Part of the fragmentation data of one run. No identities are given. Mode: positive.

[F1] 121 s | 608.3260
104.109, 64 / 162.944, 9 / 184.075, 68 / 296.055, 15 / 433.194, 66 / 433.210, 28 / 439.345, 7 / 444.162, 19 / 445.205, 39 / 447.284, 38 / 467.331, 14 / 489.230, 32 / 492.276, 104 / 548.246, 21 / 548.276, 10 / 548.304, 148 / 590.322, 32 / 608.325, 999

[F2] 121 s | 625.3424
217.018, 385 / 431.313, 999 / 625.341, 631

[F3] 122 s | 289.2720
57.077, 235 / 59.065, 34 / 71.088, 206 / 71.098, 112 / 85.105, 369 / 85.115, 123 / 89.063, 315 / 107.076, 368 / 271.250, 220 / 289.269, 999

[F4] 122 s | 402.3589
283.264, 983 / 320.195, 80 / 402.358, 999

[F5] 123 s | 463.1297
73.049, 33 / 149.045, 92 / 190.999, 32 / 207.031, 352 / 223.064, 659 / 225.040, 43 / 265.019, 99 / 267.000, 136 / 281.052, 999 / 297.084, 373 / 299.063, 61 / 341.016, 55 / 355.069, 297 / 371.101, 228 / 429.089, 45 / 445.123, 73 / 463.134, 107

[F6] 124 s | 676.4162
184.071, 44 / 367.280, 17 / 433.289, 51 / 433.309, 52 / 441.259, 17 / 482.365, 39 / 491.381, 35 / 493.349, 97 / 493.401, 20 / 530.364, 18 / 557.282, 64 / 616.172, 107 / 616.205, 50 / 616.366, 22 / 617.302, 15 / 617.344, 184 / 658.446, 15 / 676.417, 999

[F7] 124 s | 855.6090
195.034, 12 / 403.286, 17 / 429.276, 24 / 447.252, 18 / 447.286, 177 / 447.311, 24 / 651.405, 14 / 660.436, 15 / 661.411, 33 / 739.353, 46 / 742.478, 15 / 794.519, 16 / 795.427, 24 / 795.449, 48 / 796.489, 16 / 837.490, 57 / 837.585, 62 / 855.609, 999

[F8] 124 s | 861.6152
184.075, 47 / 453.298, 462 / 763.566, 17 / 801.504, 38 / 825.558, 26 / 843.546, 110 / 861.615, 999

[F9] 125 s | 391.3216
57.073, 116 / 59.061, 81 / 59.065, 170 / 116.969, 104 / 149.022, 581 / 151.074, 229 / 163.073, 74 / 165.092, 99 / 169.083, 75 / 177.090, 77 / 177.108, 77 / 195.040, 322 / 197.039, 297 / 233.150, 117 / 309.196, 130 / 349.229, 72 / 373.325, 297 / 391.317, 999

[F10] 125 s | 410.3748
57.075, 32 / 59.065, 156 / 71.089, 34 / 149.025, 62 / 151.075, 71 / 152.078, 37 / 165.092, 72 / 166.095, 35 / 177.089, 43 / 192.111, 31 / 206.127, 33 / 252.168, 31 / 280.198, 34 / 322.250, 31 / 369.211, 999 / 374.311, 48 / 392.321, 47 / 410.372, 189

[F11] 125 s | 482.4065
207.031, 339 / 208.034, 175 / 209.030, 320 / 223.063, 523 / 224.064, 255 / 225.062, 565 / 267.013, 154 / 281.053, 514 / 282.051, 294 / 283.048, 999 / 283.176, 153 / 297.082, 277 / 299.082, 483 / 357.070, 443 / 373.101, 505 / 447.120, 217 / 465.130, 615 / 482.403, 325

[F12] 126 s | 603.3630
116.969, 108 / 195.036, 999 / 543.238, 65 / 544.291, 36 / 603.356, 507

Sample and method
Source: Rattus norvegicus
Sample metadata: material: mammary gland fat pad; method: QTOF positive mode
Project: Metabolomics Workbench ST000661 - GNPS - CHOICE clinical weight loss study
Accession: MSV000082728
